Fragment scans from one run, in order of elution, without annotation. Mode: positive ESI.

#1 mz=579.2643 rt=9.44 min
164.9204 100
210.9309 37
212.9494 32
283.2640 45
317.8694 26
343.2477 28
346.8035 30
429.2978 27
468.7070 27
545.3662 30

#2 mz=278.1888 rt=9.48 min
105.0692 69
107.9640 45
204.0944 54
205.0868 49
208.8848 55
233.1298 56
236.1626 45
255.8802 80
261.8933 56
278.1854 100

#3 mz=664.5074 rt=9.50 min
101.1013 62
117.0887 68
173.1519 100
269.2485 44
301.2204 68
366.7933 46
407.2923 54
496.3149 45
656.5248 48
662.1466 50

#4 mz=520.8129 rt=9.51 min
188.9128 36
200.8640 34
204.1369 28
263.1493 33
270.2444 100
310.8277 30
352.9577 37
367.8982 31
456.8108 31
519.1808 40

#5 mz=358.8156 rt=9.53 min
90.9766 40
91.9805 49
163.0730 53
184.8799 30
190.9014 100
191.8989 57
192.9203 41
200.0310 35
208.9096 43
216.9454 34

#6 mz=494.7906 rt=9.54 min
124.0866 36
158.9385 41
158.9648 100
159.9627 36
184.8881 69
190.9017 44
242.8538 36
257.3100 43
270.2460 38
449.4987 47

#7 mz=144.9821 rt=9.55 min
103.0757 15
103.9535 14
121.9662 76
122.0357 7
122.1060 6
122.9673 14
144.9803 100

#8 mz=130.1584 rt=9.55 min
86.0029 9
86.0988 18
109.0179 19
111.0203 19
111.9936 6
130.1606 100

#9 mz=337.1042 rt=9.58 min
85.1036 22
107.9391 3
190.9014 29
200.9483 21
224.0500 24
225.9136 20
239.0579 3
268.9563 21
319.2815 20
337.1009 100

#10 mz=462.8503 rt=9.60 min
83.0060 42
90.9756 52
158.9652 100
185.8948 41
226.9509 91
227.9561 43
295.0857 42
326.9105 41
365.1542 48
405.8412 48

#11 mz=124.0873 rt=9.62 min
102.9950 15
124.0869 100

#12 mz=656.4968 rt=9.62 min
101.0979 47
115.1114 100
173.1550 61
214.1623 51
223.8897 43
272.1874 44
298.7408 65
405.3230 46
463.3734 55
563.6461 43

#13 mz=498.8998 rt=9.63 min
158.9660 100
184.8881 52
225.0185 61
226.9490 80
294.9398 51
295.0996 46
296.0908 48
303.7956 50
352.8198 48
496.4127 59

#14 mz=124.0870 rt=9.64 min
107.0611 10
124.0863 100

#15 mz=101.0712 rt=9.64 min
89.2743 3
101.0724 100

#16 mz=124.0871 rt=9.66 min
107.0656 10
124.0874 100

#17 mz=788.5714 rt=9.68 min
89.0584 42
208.1385 44
255.2334 100
268.9632 43
289.1706 41
387.7540 43
669.5798 46
704.8308 43
781.0594 42
788.5722 56

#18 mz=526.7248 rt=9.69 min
95.0193 59
117.0908 48
173.2199 52
184.8921 75
190.9037 100
191.9026 52
324.8148 60
361.1916 53
414.7561 55
454.7609 55

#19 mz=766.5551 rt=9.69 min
89.0573 43
175.9516 39
213.2252 39
226.9517 74
227.1933 45
255.2306 100
271.1485 43
489.2586 39
531.4229 40
766.5566 50

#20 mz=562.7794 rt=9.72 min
158.9650 100
182.8932 55
226.9494 74
239.2612 52
299.3121 69
310.3129 52
327.8711 49
427.8374 58
446.7130 48
560.5269 57

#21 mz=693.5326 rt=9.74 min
76.0739 59
115.1134 85
135.0035 52
173.1546 91
226.9437 100
231.2035 54
261.7071 76
685.0169 72
685.9758 55
693.5330 89

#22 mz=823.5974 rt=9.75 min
175.1388 30
177.1119 35
252.8780 27
332.0602 30
548.0588 30
609.4377 31
680.4835 28
815.5731 28
821.5222 28
823.5986 100

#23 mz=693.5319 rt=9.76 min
115.1147 34
117.0911 50
140.0692 31
173.1522 47
226.9519 47
242.1883 33
243.1824 32
270.2200 46
309.1970 32
693.5289 100

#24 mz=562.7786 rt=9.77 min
84.0799 43
120.9883 66
158.9639 44
200.9487 34
226.9509 100
311.8312 39
357.1684 45
372.1777 37
499.4426 38
560.8323 33

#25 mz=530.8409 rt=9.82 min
82.9444 27
90.9764 25
158.9643 36
177.1083 22
184.8835 27
226.9553 100
278.1555 24
293.1490 25
362.9200 32
403.3379 30

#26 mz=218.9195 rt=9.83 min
82.9444 100
90.9764 36
113.0626 40
217.0974 45

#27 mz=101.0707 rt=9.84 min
101.0694 100

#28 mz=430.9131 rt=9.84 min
158.9660 19
184.8960 23
226.9497 100
269.1945 18
294.9333 20
295.0857 18
295.9503 18
314.8465 22
327.8241 22
415.2421 16

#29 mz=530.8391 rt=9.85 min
80.9470 21
92.9802 25
101.0733 24
165.9844 22
187.9604 27
226.9506 100
306.1456 24
308.8192 23
392.8317 27
446.7253 24

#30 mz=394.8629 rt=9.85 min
90.9781 24
108.9888 18
158.9621 51
182.8985 20
184.8852 18
195.1215 16
214.0010 16
225.8809 16
226.9485 100
227.9561 23

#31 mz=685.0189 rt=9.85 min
173.1560 86
208.8990 59
214.1598 98
231.1950 100
243.9391 72
298.7351 59
322.2011 66
365.2834 79
522.9380 59
683.4673 80

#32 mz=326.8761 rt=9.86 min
90.9772 60
134.0144 29
158.9629 100
159.9627 30
190.9064 34
224.9649 40
260.8650 27
284.8130 30
311.3400 27
325.3385 40

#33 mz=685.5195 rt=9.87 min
115.0761 59
115.1106 66
158.9611 82
173.1506 77
203.1641 65
214.1533 100
272.1996 87
374.8979 65
484.8764 59
546.7311 65

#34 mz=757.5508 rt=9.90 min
83.0858 52
90.9757 79
95.0872 77
216.9206 100
226.9452 76
311.2943 50
420.8352 59
420.8737 53
421.8104 55
745.5496 58

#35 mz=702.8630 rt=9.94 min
106.9480 38
226.9493 100
226.9937 32
362.9335 38
430.9069 81
430.9390 47
498.9011 56
698.9829 73
699.4719 67
699.9792 63

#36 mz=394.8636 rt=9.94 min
90.9756 35
153.9360 25
158.9585 35
158.9885 37
184.8913 25
210.9787 23
226.9555 100
256.8222 25
340.8729 25
346.7779 20

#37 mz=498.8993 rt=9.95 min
90.9761 31
158.9631 41
166.0894 18
223.1494 17
226.9507 100
227.9680 15
352.8007 15
362.9394 27
364.9262 18
428.8162 17

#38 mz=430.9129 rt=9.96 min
90.9385 11
90.9761 11
133.0906 14
158.9626 46
177.1057 11
210.9150 13
226.9510 100
229.0769 10
243.9390 16
362.9255 16

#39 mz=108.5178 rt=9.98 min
87.0025 34
88.0220 19
91.0257 18
96.0100 17
97.0049 22
98.0129 100
98.9659 22
99.0087 17
100.0128 19
101.0133 22

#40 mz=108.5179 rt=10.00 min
78.0000 14
86.0076 14
87.0041 62
90.9484 36
95.0109 24
96.0094 100
98.0136 54
99.0103 12
100.0133 14
106.1129 14

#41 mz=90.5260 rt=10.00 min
79.0182 39
79.0393 4
80.9702 3
81.0185 8
85.9383 2
87.0043 16
87.9139 3
87.9494 6
88.0234 100

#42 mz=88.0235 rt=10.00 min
79.0178 77
88.0243 100

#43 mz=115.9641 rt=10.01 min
74.9355 36
97.9953 100
104.0101 29
106.0249 84
111.9703 47
113.9627 65
115.9661 60

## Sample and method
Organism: Homo sapiens
MS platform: maXis
Method: C18 positive ESI, maXis Q-TOF
Clinical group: healthy
Time: week 9
Material: skin swab, Armpit
Treatment: personal products resumed
Project: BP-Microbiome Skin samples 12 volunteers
